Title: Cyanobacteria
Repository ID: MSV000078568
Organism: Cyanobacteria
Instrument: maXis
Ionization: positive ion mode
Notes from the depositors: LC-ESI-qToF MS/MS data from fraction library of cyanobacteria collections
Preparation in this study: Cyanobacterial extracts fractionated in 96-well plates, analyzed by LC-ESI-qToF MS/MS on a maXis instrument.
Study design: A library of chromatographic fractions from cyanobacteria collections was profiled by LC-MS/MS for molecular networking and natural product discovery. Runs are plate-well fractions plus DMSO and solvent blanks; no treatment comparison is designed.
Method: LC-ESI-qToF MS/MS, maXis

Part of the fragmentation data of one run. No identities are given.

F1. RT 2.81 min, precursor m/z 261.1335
+++, above 20% of base peak: 261.1307
++, 5-20%: 184.0254, 185.0271, 219.1009
+, below 5%: 157.9396, 162.0506, 184.9513, 185.1219, 198.9676, 225.0557

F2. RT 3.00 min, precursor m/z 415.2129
+++, above 20% of base peak: 219.0997, 220.1023
++, 5-20%: 170.8265, 185.1161, 215.1294, 237.1110, 253.1046, 300.2816, 315.9989, 415.2165

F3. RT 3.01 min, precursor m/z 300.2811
+++, above 20% of base peak: 300.2777
++, 5-20%: 140.1470, 219.0999, 220.1008
+, below 5%: 99.1003, 171.1274, 188.0557, 209.1551, 235.1689, 253.0379

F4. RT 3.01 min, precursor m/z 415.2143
+++, above 20% of base peak: 219.0995
++, 5-20%: 115.9618, 179.1086, 210.0195, 220.1030, 221.1147, 237.1076, 253.1044, 394.1480
+, below 5%: 339.1511

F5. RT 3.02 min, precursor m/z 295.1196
+++, above 20% of base peak: 219.1007
++, 5-20%: 86.0203, 149.0562, 219.1535, 237.1071, 257.2471, 261.0663, 263.0608, 265.1502, 277.0718

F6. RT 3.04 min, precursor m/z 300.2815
+++, above 20% of base peak: 140.1446, 219.0998, 220.1033, 257.2492, 300.2774
++, 5-20%: 109.1048, 166.0531, 187.0471, 248.0759, 249.7464

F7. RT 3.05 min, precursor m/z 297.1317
+++, above 20% of base peak: 219.0990
++, 5-20%: 82.9524, 101.0023, 179.1165, 220.1047, 295.1188, 295.1456
+, below 5%: 202.0774, 237.1062, 237.1946

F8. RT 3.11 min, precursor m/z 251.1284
+++, above 20% of base peak: 249.1441, 251.1248
++, 5-20%: 101.0052, 129.0669, 143.0594, 147.0795, 152.0817, 177.0921, 212.0718, 249.1118

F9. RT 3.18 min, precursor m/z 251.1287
+++, above 20% of base peak: 249.1471, 251.1260
++, 5-20%: 153.0509, 249.1116
+, below 5%: 95.0877, 123.1181, 137.0582, 137.1001, 140.1450, 145.0663

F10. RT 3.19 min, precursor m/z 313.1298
+++, above 20% of base peak: 122.0009, 164.0916, 166.1273, 199.0587, 221.1169, 225.1513, 227.0367, 250.9648, 269.0531, 311.1456

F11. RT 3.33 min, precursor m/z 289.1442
+++, above 20% of base peak: 289.1412
++, 5-20%: 113.0608, 152.0818, 165.0566, 217.0866, 229.1199, 255.1726, 269.1052, 287.1262, 287.1852

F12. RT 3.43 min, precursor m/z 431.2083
+++, above 20% of base peak: 431.2020
++, 5-20%: 118.1278, 226.9565, 305.1259, 314.1193, 372.1763, 373.2062, 389.1489, 428.2519, 429.2337

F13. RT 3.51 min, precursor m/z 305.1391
+++, above 20% of base peak: 305.1355
++, 5-20%: 109.1071, 139.0745, 145.1074, 188.1296, 219.9441, 243.8934, 247.8976, 263.1643, 303.1788

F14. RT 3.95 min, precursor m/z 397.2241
+++, above 20% of base peak: 397.2199
++, 5-20%: 108.0512, 141.0930, 150.0126, 189.0175, 243.9147, 251.1732, 261.1562, 319.1900, 395.2414

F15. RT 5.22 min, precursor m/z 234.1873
+++, above 20% of base peak: 234.1850
++, 5-20%: 105.0417, 122.0560, 135.0525, 137.1375, 168.0905, 171.0347, 175.0562, 197.8864, 217.1836

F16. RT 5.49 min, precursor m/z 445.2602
+++, above 20% of base peak: 445.2570
++, 5-20%: 179.1775, 193.1192, 223.0745, 232.1120, 264.0264, 281.1045, 304.1164, 367.2603, 380.0119

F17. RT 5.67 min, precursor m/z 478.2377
+++, above 20% of base peak: 478.2315
++, 5-20%: 216.9196, 226.9528, 255.1199, 347.1399, 367.1941, 378.0551, 432.1821, 471.5707, 476.3323

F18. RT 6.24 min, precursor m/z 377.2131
+++, above 20% of base peak: 377.2090
++, 5-20%: 105.0701, 197.1367, 234.0782, 328.9834
+, below 5%: 123.0784, 237.1209, 240.7944, 301.1653, 347.0919

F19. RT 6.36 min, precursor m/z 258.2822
+++, above 20% of base peak: 256.3005, 258.2805
++, 5-20%: 121.9349, 137.0954, 186.9978, 189.1623, 190.1957, 207.1761, 223.0179, 256.2580

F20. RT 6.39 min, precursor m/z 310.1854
+++, above 20% of base peak: 310.1824
++, 5-20%: 211.1053
+, below 5%: 133.1051, 219.1828, 249.1868, 269.9160, 281.2216, 285.2848, 292.2655, 308.3646

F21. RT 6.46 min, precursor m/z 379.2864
+++, above 20% of base peak: 379.2828
++, 5-20%: 113.0947, 135.0963, 197.0773, 231.0760, 266.1910, 321.1924, 338.8829, 377.1717, 377.2072

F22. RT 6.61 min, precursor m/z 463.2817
+++, above 20% of base peak: 463.2748
++, 5-20%: 154.0619, 280.9015, 360.1653, 363.1176, 365.1951, 420.1486, 435.1588, 461.1956, 461.2709

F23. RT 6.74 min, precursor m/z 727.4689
+++, above 20% of base peak: 727.4599
+, below 5%: 226.9522, 443.3169, 455.1452, 532.7936, 593.8542, 644.7881, 689.0994, 712.6039, 725.3984

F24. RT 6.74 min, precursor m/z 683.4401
+++, above 20% of base peak: 683.4331
+, below 5%: 214.1191, 301.1547, 323.1967, 343.2349, 441.0735, 445.2509, 571.7878, 572.2876, 598.3274

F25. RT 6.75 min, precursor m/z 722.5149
+++, above 20% of base peak: 155.1084, 156.9531, 191.0971, 226.9557, 284.2298, 330.9644, 372.9140, 425.1314, 496.2134, 558.2667

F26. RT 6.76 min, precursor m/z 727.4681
+++, above 20% of base peak: 727.4609
++, 5-20%: 641.3544
+, below 5%: 169.0777, 226.9529, 302.1444, 348.1681, 387.2591, 407.1786, 650.3143, 685.2599

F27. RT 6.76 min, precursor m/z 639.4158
+++, above 20% of base peak: 639.4091
++, 5-20%: 171.0685, 211.0792, 226.9476, 301.1584, 375.2009, 376.2657, 513.2271, 607.9122, 635.8943

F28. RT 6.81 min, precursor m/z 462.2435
+++, above 20% of base peak: 462.2382
++, 5-20%: 278.2109
+, below 5%: 102.0965, 142.9241, 191.0506, 213.1199, 226.9439, 307.1635, 343.2279, 403.2683

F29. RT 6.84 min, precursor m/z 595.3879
+++, above 20% of base peak: 595.3842
+, below 5%: 138.0576, 140.0808, 142.0570, 199.0942, 226.9532, 347.1609, 509.2760, 593.2781, 593.3220

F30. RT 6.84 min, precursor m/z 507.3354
+++, above 20% of base peak: 507.3286
++, 5-20%: 99.0052, 164.1021, 188.1049, 237.1182, 296.7985, 329.9412, 390.2027, 443.8041, 505.2242

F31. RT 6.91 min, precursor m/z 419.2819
+++, above 20% of base peak: 419.2765
++, 5-20%: 171.0670
+, below 5%: 151.1481, 155.0708, 213.1168, 293.1320, 294.1579, 320.1055, 350.8095, 402.2653

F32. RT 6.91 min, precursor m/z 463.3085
+++, above 20% of base peak: 463.3023
++, 5-20%: 142.1160, 166.0811, 199.0991, 237.1115, 305.0877, 377.1904, 378.1891, 407.1863, 420.2620

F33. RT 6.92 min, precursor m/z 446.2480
+++, above 20% of base peak: 446.2435
+, below 5%: 137.0931, 153.1637, 195.0987, 196.1096, 236.1563, 311.9254, 395.2900, 418.3668, 443.3211

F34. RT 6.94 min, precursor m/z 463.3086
+++, above 20% of base peak: 463.3032
+, below 5%: 125.0557, 156.0734, 215.0950, 226.9566, 297.8546, 337.1510, 339.1685, 351.1821, 433.2456

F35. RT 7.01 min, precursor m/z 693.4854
+++, above 20% of base peak: 229.0894, 288.9299, 307.1525, 375.2434, 387.9913, 390.2764, 430.7679, 495.3047, 604.3245, 605.4009

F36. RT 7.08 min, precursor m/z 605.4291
+++, above 20% of base peak: 605.4223
++, 5-20%: 237.1084
+, below 5%: 158.9631, 231.9421, 301.1546, 398.2277, 438.2315, 448.1323, 472.1715, 603.5517

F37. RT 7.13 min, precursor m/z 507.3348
+++, above 20% of base peak: 507.3291
++, 5-20%: 157.0976, 270.3145, 279.1322, 305.9989, 342.1698, 354.6782, 396.6838, 412.9211, 424.1795

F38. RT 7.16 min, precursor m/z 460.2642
+++, above 20% of base peak: 460.2595
+, below 5%: 90.9721, 171.0633, 188.1019, 218.9912, 229.1199, 248.0506, 286.9208, 331.9321, 441.3038

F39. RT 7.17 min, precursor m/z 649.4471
+++, above 20% of base peak: 157.0854, 197.0781, 237.1516, 243.9457, 296.1856, 393.2377, 485.8671, 606.3134
++, 5-20%: 549.1813, 549.2279

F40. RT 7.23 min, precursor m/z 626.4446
+++, above 20% of base peak: 256.1936, 371.2525, 372.2561
++, 5-20%: 158.1109, 160.1345, 161.1397, 272.9519, 293.1640, 353.0907, 373.2598

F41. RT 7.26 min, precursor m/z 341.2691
+++, above 20% of base peak: 341.2656
++, 5-20%: 106.0876, 283.2577
+, below 5%: 107.9664, 162.9387, 167.1474, 207.1033, 239.0772, 252.2878, 339.3112

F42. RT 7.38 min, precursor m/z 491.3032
+++, above 20% of base peak: 491.2991
+, below 5%: 123.0430, 191.0707, 288.9237, 379.1695, 382.0011, 419.2020, 488.3651, 489.3136, 489.3875

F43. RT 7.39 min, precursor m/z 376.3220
+++, above 20% of base peak: 376.3181
++, 5-20%: 162.0152, 173.0631, 243.1380, 262.9151, 296.0441, 332.6976, 341.1255, 351.1938, 374.3030

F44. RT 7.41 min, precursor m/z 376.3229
+++, above 20% of base peak: 376.3181
+, below 5%: 119.0837, 135.1264, 162.0177, 215.0912, 231.1033, 280.9142, 288.8792, 323.1322, 337.4043

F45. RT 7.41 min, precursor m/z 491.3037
+++, above 20% of base peak: 169.0440, 224.0744, 236.0859, 279.1190, 290.1119, 307.1247, 331.0549, 384.1628, 391.1915, 423.5160

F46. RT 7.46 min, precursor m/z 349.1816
+++, above 20% of base peak: 349.1781
++, 5-20%: 124.0918, 138.1042, 163.1498, 175.0405, 207.0648, 235.1396, 235.2094, 241.8892, 323.8200

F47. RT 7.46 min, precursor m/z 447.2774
+++, above 20% of base peak: 447.2721
++, 5-20%: 110.0340, 213.1374, 220.9366, 257.2119, 300.1336, 307.1671, 405.0771, 433.2300, 444.3532

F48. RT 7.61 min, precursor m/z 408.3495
+++, above 20% of base peak: 137.0531, 189.1727, 208.9871, 213.1161, 213.1713, 261.1550, 268.2888, 271.1555, 350.8979, 405.2674

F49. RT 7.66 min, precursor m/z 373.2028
+++, above 20% of base peak: 166.9675, 197.1929, 237.1855, 260.2919, 288.9305, 319.0885, 370.3096, 371.1649, 373.2053

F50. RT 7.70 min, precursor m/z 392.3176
+++, above 20% of base peak: 276.1930, 374.3051, 392.3151
++, 5-20%: 207.1604, 208.1703, 222.1467, 264.1909, 277.1980, 375.3066, 389.2678

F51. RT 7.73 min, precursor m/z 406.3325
+++, above 20% of base peak: 406.3285
++, 5-20%: 83.0122, 155.0837, 196.0066, 221.1288, 293.2086, 344.1502, 358.8893, 403.2481, 404.2522

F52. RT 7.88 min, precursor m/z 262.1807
+++, above 20% of base peak: 262.1768
++, 5-20%: 148.0445, 191.1057, 204.0742, 218.1586, 245.0444, 250.9841
+, below 5%: 219.9880, 237.1119, 237.9432

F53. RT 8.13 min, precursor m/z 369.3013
+++, above 20% of base peak: 367.2407, 369.2977
+, below 5%: 156.1371, 167.0700, 172.1169, 208.9589, 326.2277, 327.2251, 344.8591, 366.2333

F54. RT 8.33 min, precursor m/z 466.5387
+++, above 20% of base peak: 466.5351
++, 5-20%: 353.2689
+, below 5%: 108.8659, 295.1583, 309.1693, 333.1665, 431.7898, 433.3629, 464.2841, 464.3284

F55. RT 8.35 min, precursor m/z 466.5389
+++, above 20% of base peak: 466.5363
++, 5-20%: 353.2639
+, below 5%: 309.1695, 325.2403, 340.0463, 369.2344, 428.0924, 448.4538, 463.3613, 464.3172

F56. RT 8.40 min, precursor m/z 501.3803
+++, above 20% of base peak: 226.9577, 501.3759
++, 5-20%: 246.1202, 298.8657, 300.0812, 301.2101, 362.9263, 382.9664, 415.1814, 418.2815

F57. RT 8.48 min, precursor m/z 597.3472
+++, above 20% of base peak: 597.3389
++, 5-20%: 226.9569, 595.1512
+, below 5%: 125.0401, 171.0396, 246.0981, 259.1045, 365.1827, 414.7188, 595.3470

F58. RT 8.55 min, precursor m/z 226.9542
+++, above 20% of base peak: 76.0141, 140.9937, 143.9347, 143.9565, 145.9282, 184.0268, 186.9565, 200.8568, 212.9455, 221.1463

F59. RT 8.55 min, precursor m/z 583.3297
+++, above 20% of base peak: 583.3239
++, 5-20%: 145.0232, 226.9523, 241.9168, 277.1873, 408.2394, 431.2767, 451.8607, 466.1149, 498.2375

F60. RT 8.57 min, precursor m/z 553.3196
+++, above 20% of base peak: 553.3148
++, 5-20%: 223.0629, 226.9530, 231.0657, 299.2102, 321.2144, 441.1874, 484.3901, 518.8337, 551.3133

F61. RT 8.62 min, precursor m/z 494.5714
+++, above 20% of base peak: 494.5652
+, below 5%: 130.1682, 179.0974, 181.0765, 239.0912, 288.9191, 376.9640, 487.3018, 491.3438, 492.5428

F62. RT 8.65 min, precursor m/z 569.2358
+++, above 20% of base peak: 569.2300
++, 5-20%: 158.9662, 226.9531, 362.9327, 430.9187, 566.2797, 567.3389
+, below 5%: 220.9420, 467.5547, 529.0645

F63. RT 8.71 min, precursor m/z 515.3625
+++, above 20% of base peak: 515.3563
++, 5-20%: 203.1111, 215.0713, 224.1131, 226.9528, 242.9279, 243.9412, 263.1312, 457.2962, 513.3416

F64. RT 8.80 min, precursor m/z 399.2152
+++, above 20% of base peak: 399.2102
+, below 5%: 151.1482, 156.1364, 300.1403, 330.9973, 332.2440, 357.1682, 369.4211, 379.1745, 383.3366

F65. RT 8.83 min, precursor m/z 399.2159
+++, above 20% of base peak: 399.2120
+, below 5%: 129.9846, 140.0665, 243.0775, 243.7312, 286.1425, 286.3008, 357.1984, 397.3081, 397.3400

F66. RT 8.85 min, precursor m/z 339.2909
+++, above 20% of base peak: 339.2881
++, 5-20%: 111.0035, 293.0927, 337.1049
+, below 5%: 131.0510, 270.9173, 271.8944, 303.2689, 336.7760, 337.2656

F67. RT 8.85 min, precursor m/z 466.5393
+++, above 20% of base peak: 466.5341
+, below 5%: 137.0513, 209.0915, 255.1156, 307.1699, 330.1540, 352.8967, 355.1848, 419.1816, 423.2415

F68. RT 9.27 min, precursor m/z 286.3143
+++, above 20% of base peak: 284.2950, 286.3102
++, 5-20%: 268.3003
+, below 5%: 127.9974, 139.0763, 141.1590, 160.9704, 263.0310, 267.2798, 269.3109

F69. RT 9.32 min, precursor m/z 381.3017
+++, above 20% of base peak: 381.2963
++, 5-20%: 127.1117, 180.9748, 192.1191, 226.9585, 243.9403, 308.3570, 323.2178, 362.7373, 379.2802

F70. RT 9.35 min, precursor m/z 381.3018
+++, above 20% of base peak: 109.1013, 381.2989
+, below 5%: 127.1122, 132.9879, 138.1275, 158.9739, 239.2680, 275.2655, 365.3620, 378.7792

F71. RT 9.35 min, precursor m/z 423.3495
+++, above 20% of base peak: 423.3460
++, 5-20%: 99.0803, 240.9025, 244.2659, 336.3050, 391.7054, 407.3833, 420.2908, 421.2402, 421.3196

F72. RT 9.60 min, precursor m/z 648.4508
+++, above 20% of base peak: 648.4445
++, 5-20%: 158.9728, 183.0615, 227.1232, 306.8947, 362.9256, 437.3406, 444.8577, 446.7600, 614.3673

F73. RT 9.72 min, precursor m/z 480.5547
+++, above 20% of base peak: 480.5515
++, 5-20%: 168.0658, 477.3045
+, below 5%: 138.0578, 140.0684, 165.0880, 226.9565, 335.9922, 430.4474, 478.5254

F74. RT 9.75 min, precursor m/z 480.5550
+++, above 20% of base peak: 480.5490
++, 5-20%: 168.0656, 169.0596, 234.0264, 276.8727, 447.1390
+, below 5%: 170.0807, 226.9559, 243.2871, 254.2803

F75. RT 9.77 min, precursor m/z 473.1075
+++, above 20% of base peak: 471.1056, 473.1031
++, 5-20%: 116.0531, 172.1134, 286.0339
+, below 5%: 174.1095, 271.1400, 288.0294, 471.3215, 471.3667

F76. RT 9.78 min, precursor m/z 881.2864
+++, above 20% of base peak: 172.1152, 226.9511, 471.1062, 472.1077, 473.1034, 474.1076
++, 5-20%: 116.0517, 286.0302, 430.9128, 470.1412

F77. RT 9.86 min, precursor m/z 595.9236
+++, above 20% of base peak: 174.0256, 226.9541, 279.0731, 320.8662, 321.8801, 439.2204, 459.3553, 479.2657, 577.8348, 593.3920

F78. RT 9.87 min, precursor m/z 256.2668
+++, above 20% of base peak: 256.2641
++, 5-20%: 165.1577, 251.9091, 254.1443
+, below 5%: 120.9855, 176.9841, 187.9822, 215.8895, 222.0656, 231.1251

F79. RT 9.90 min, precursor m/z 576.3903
+++, above 20% of base peak: 576.3873
++, 5-20%: 158.9621, 297.1387, 300.8998, 565.3984
+, below 5%: 107.9707, 371.8663, 500.8407, 533.2222, 573.9042

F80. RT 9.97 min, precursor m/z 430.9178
+++, above 20% of base peak: 226.9512
++, 5-20%: 158.9621, 158.9943, 227.0765, 227.9614, 295.7083, 332.2981, 414.2894, 429.3154, 429.3810

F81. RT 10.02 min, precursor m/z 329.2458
+++, above 20% of base peak: 329.2422
++, 5-20%: 97.1031, 97.9681, 192.1306, 196.9693, 267.2679, 268.2816, 285.2786, 286.2780, 327.3539

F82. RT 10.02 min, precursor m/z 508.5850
+++, above 20% of base peak: 189.1079, 207.1163, 219.1239, 256.2643, 256.2955, 284.2940, 329.2436, 348.1571, 370.7960, 372.1924

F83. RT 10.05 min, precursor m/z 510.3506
+++, above 20% of base peak: 508.5807, 510.3445
++, 5-20%: 133.0889, 166.0939, 177.1055, 250.1803, 254.1468, 375.7366, 438.8401, 500.3542

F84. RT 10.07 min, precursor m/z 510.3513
+++, above 20% of base peak: 508.5799
++, 5-20%: 226.9560, 229.9577, 243.9639, 279.1055, 284.2866, 306.8898, 336.8485, 429.3437, 508.3635

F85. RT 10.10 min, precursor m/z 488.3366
+++, above 20% of base peak: 488.3301
++, 5-20%: 158.9618, 220.9335, 226.9498, 303.8896, 351.1974, 419.2957, 427.1945, 464.3204, 477.8469

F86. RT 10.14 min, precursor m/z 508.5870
+++, above 20% of base peak: 508.5807
++, 5-20%: 226.9625, 270.3142, 277.1881, 431.2406, 442.8701, 492.7674, 493.5674, 505.5470, 506.5714

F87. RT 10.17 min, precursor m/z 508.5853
+++, above 20% of base peak: 508.5794
++, 5-20%: 227.9109, 243.9369, 338.9609, 374.8741, 407.3080, 439.1417, 444.8114, 462.1782, 506.5626

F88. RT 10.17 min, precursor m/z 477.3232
+++, above 20% of base peak: 150.1226, 153.0568, 166.0944, 242.2822, 256.3012, 445.3068, 460.2947, 461.2475, 475.1030, 475.3203

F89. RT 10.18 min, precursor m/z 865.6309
+++, above 20% of base peak: 865.6213
++, 5-20%: 212.0437, 226.9547, 238.9086, 284.3112, 295.1176, 320.8696, 467.5352, 821.3911, 822.7264

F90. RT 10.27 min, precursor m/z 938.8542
+++, above 20% of base peak: 466.5324, 467.5374
++, 5-20%: 226.9509, 468.5375
+, below 5%: 158.9590, 362.9241, 467.3136, 468.1190, 469.5062, 868.6460

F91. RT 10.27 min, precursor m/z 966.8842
+++, above 20% of base peak: 494.5644, 495.2957, 495.5661
++, 5-20%: 492.5495, 496.3029, 497.3039
+, below 5%: 226.9459, 394.2376, 495.3670, 496.5659

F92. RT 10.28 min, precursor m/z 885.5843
+++, above 20% of base peak: 413.2664, 494.5623, 495.2981, 495.5807, 496.3021
++, 5-20%: 226.9516, 410.4710, 414.2664, 496.5719, 497.2997

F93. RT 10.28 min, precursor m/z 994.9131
+++, above 20% of base peak: 522.5955, 523.5995
++, 5-20%: 226.9494, 242.9297, 495.2969, 520.5764, 524.5991, 994.9218
+, below 5%: 142.0447, 525.3765

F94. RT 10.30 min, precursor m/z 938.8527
+++, above 20% of base peak: 466.5353, 467.5350
++, 5-20%: 133.1029, 226.9534, 242.9428, 430.9176, 451.3705, 466.3347, 471.3466, 770.8607

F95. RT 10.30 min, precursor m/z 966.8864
+++, above 20% of base peak: 494.5648, 495.5686
++, 5-20%: 217.1955, 226.9527, 492.5504, 495.3004, 496.5711, 525.3051, 793.7275, 848.6679

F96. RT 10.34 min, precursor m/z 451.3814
+++, above 20% of base peak: 451.3764
++, 5-20%: 178.9889, 197.0838, 246.9145, 249.2751, 249.9229, 317.1823, 416.2577, 443.5024, 449.1959

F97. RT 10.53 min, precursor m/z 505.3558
+++, above 20% of base peak: 184.8926, 190.9848, 243.9367, 249.1588, 319.1241, 320.8509, 465.2825, 502.2849, 503.3154, 503.8160

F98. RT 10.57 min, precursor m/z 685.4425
+++, above 20% of base peak: 226.9513, 685.4337
++, 5-20%: 120.9828, 158.9629, 436.0173, 447.9109, 550.7519, 566.8956, 594.7966, 683.4240

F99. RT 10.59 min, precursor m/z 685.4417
+++, above 20% of base peak: 151.0233, 158.9660, 226.9512, 235.1328, 273.1429, 296.3283, 332.8245, 362.9277, 397.2314, 430.9085

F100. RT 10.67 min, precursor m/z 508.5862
+++, above 20% of base peak: 508.5794
++, 5-20%: 270.3098, 375.8818, 414.7784, 506.3265
+, below 5%: 238.8854, 256.2602, 397.3371, 505.5345, 506.5580

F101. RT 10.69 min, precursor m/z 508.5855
+++, above 20% of base peak: 508.5815
++, 5-20%: 270.3167, 506.5659
+, below 5%: 256.2900, 284.9116, 348.7996, 399.6949, 441.8056, 464.0204, 493.5439

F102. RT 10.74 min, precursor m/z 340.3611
+++, above 20% of base peak: 340.3569
+, below 5%: 103.0135, 116.1032, 177.1612, 191.1000, 225.2260, 248.8882, 301.1617, 304.3130, 338.3886

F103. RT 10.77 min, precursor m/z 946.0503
+++, above 20% of base peak: 226.9502, 494.5658, 495.5695
++, 5-20%: 146.0748, 158.9610, 242.9268, 336.9345, 465.2143, 496.5897, 676.8602

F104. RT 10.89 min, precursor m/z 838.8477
+++, above 20% of base peak: 226.9512, 498.8991
++, 5-20%: 158.9636, 294.9375, 313.1635, 362.9278, 430.9091, 634.8745, 635.7522, 703.8526

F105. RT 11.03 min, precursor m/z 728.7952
+++, above 20% of base peak: 226.9524, 252.8768, 685.4321, 686.4358
++, 5-20%: 200.9524, 208.0277, 430.9071, 524.8181, 687.4389, 728.7900

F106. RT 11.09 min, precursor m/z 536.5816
+++, above 20% of base peak: 284.2939, 536.5775
++, 5-20%: 182.8976, 279.2062, 354.0835, 392.4075, 499.2674, 520.5775, 533.3817, 534.5568

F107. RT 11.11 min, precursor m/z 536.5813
+++, above 20% of base peak: 284.2923, 533.3840, 536.5739
++, 5-20%: 107.9684, 403.4158, 471.7941, 492.5493, 533.5934, 534.3803, 534.5621

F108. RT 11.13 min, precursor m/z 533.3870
+++, above 20% of base peak: 160.8873, 226.9514, 236.2511, 352.8030, 451.8181, 471.7911, 513.7859, 530.5588, 531.2328, 531.3967

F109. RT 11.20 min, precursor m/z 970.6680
+++, above 20% of base peak: 226.9496, 430.9200, 970.6616
++, 5-20%: 158.9624, 362.9224, 494.5626, 498.9046, 702.8691, 770.8540, 906.8324

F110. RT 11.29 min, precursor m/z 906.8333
+++, above 20% of base peak: 226.9523, 362.9262, 431.9135
++, 5-20%: 158.9655, 292.9600, 498.8937, 566.8924, 634.8720, 702.8603, 770.8439

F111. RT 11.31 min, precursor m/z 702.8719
+++, above 20% of base peak: 158.9633, 226.9512, 362.9283, 430.9128, 498.8908
++, 5-20%: 177.1163, 364.9401, 431.9172, 494.5690, 700.5137

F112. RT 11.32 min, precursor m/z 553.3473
+++, above 20% of base peak: 497.2771, 498.2813
++, 5-20%: 226.9520, 441.2120, 442.2071, 499.2901, 550.6140, 551.6401, 553.3408
+, below 5%: 339.9064

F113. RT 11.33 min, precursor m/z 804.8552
+++, above 20% of base peak: 146.1142, 226.9523, 362.9268, 634.8798
++, 5-20%: 158.9638, 227.9526, 294.9391, 430.9142, 498.9047, 566.8859

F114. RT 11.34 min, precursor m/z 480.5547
+++, above 20% of base peak: 480.5499
+, below 5%: 227.2643, 241.2636, 250.1107, 270.3209, 413.3051, 439.0271, 440.3668, 448.4772, 478.5428

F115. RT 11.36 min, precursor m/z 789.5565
+++, above 20% of base peak: 789.5477
++, 5-20%: 226.9522, 279.0848, 617.3964, 677.4265, 729.5280, 730.5225, 786.5800, 787.5819
+, below 5%: 430.9105

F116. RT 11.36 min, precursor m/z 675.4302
+++, above 20% of base peak: 226.9535, 675.4202
++, 5-20%: 135.0846, 243.9545, 330.8517, 442.9015, 473.8485, 589.1743, 666.7177, 673.0280

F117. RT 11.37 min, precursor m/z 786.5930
+++, above 20% of base peak: 207.1055, 226.9510, 279.0845, 297.0989, 617.4038, 618.4038, 678.4301, 729.5289, 730.5280, 786.5881

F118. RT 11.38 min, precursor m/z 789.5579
+++, above 20% of base peak: 789.5474
++, 5-20%: 226.9505, 279.0864, 617.3951, 677.4124, 729.5238, 787.5909
+, below 5%: 362.9236, 678.4312, 786.5833
